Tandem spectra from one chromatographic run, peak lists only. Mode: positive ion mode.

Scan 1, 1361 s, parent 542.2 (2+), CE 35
MID [5 to 30%]	205.8,411.7,412.2
HIGH [over 30%]	411.7,412.2

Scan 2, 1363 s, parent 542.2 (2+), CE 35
MID [5 to 30%]	205.8,411.7
HIGH [over 30%]	411.7,412.2

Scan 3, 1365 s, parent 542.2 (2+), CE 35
LOW [up to 5%]	281.1,561.2
MID [5 to 30%]	205.8,411.7
HIGH [over 30%]	411.7,412.2

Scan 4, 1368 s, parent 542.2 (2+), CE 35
MID [5 to 30%]	205.8,411.7
HIGH [over 30%]	411.7,412.2

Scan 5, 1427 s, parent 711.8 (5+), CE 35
HIGH [over 30%]	828.4,828.7,828.9,829.2,942.8,943.2,943.5,943.8,956.0,956.5

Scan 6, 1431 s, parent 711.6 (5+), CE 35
HIGH [over 30%]	828.2,828.4,828.7,828.9,942.8,943.2,943.5,943.8,956.0,956.5

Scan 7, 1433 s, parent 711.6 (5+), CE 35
HIGH [over 30%]	828.2,828.4,828.7,828.9,942.8,943.2,943.5,943.8,956.0,956.5

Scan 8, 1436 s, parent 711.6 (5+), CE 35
HIGH [over 30%]	828.2,828.4,828.7,828.9,942.8,943.2,943.5,943.8,956.0,956.5

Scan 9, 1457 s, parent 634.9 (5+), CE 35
MID [5 to 30%]	806.9,915.4
HIGH [over 30%]	732.1,732.4,732.6,888.4,888.9,924.0,924.5,925.0

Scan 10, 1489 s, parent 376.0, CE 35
LOW [up to 5%]	154.0
MID [5 to 30%]	308.0
HIGH [over 30%]	308.0

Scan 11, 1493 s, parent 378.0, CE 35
MID [5 to 30%]	155.0
HIGH [over 30%]	310.0

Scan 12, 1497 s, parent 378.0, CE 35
MID [5 to 30%]	155.0
HIGH [over 30%]	310.0

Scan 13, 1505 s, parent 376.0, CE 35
MID [5 to 30%]	154.0,308.0
HIGH [over 30%]	308.0

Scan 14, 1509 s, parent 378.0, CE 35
MID [5 to 30%]	155.0
HIGH [over 30%]	310.0

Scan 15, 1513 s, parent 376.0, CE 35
MID [5 to 30%]	154.0
HIGH [over 30%]	308.0

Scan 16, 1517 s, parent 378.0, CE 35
MID [5 to 30%]	155.0
HIGH [over 30%]	310.0

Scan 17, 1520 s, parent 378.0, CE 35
MID [5 to 30%]	154.0,154.5,155.0
HIGH [over 30%]	308.0,309.0,310.0

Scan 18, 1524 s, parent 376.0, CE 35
MID [5 to 30%]	154.0,308.0
HIGH [over 30%]	308.0

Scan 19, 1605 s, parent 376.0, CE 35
MID [5 to 30%]	154.0,308.0
HIGH [over 30%]	308.0

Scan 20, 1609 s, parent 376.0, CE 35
LOW [up to 5%]	154.0
MID [5 to 30%]	308.0
HIGH [over 30%]	308.0

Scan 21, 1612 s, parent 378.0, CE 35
MID [5 to 30%]	155.0
HIGH [over 30%]	310.0

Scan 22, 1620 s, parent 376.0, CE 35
LOW [up to 5%]	154.0
MID [5 to 30%]	308.0
HIGH [over 30%]	308.0

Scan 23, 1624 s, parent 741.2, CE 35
MID [5 to 30%]	208.6,271.1,289.6,418.1,580.2
HIGH [over 30%]	417.1,579.2

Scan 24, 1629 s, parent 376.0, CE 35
LOW [up to 5%]	154.0
MID [5 to 30%]	308.0
HIGH [over 30%]	308.0

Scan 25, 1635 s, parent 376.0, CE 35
LOW [up to 5%]	154.0
MID [5 to 30%]	308.0
HIGH [over 30%]	308.0

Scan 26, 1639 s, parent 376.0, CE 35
LOW [up to 5%]	154.0
MID [5 to 30%]	308.0
HIGH [over 30%]	308.0

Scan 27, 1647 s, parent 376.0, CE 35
LOW [up to 5%]	154.0
MID [5 to 30%]	308.0
HIGH [over 30%]	308.0

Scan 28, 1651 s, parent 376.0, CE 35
MID [5 to 30%]	154.0,308.0
HIGH [over 30%]	308.0

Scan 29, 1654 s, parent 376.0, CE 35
LOW [up to 5%]	154.0
MID [5 to 30%]	308.0
HIGH [over 30%]	308.0

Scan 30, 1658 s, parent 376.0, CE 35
LOW [up to 5%]	154.0
MID [5 to 30%]	308.0
HIGH [over 30%]	308.0

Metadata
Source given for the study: Lotus japonicus
Mass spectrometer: LTQ-FT (Thermo Fisher Scientific)
Run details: organism: Lotus japonicus; ecotype: MG-20; tissue: leaf
Title: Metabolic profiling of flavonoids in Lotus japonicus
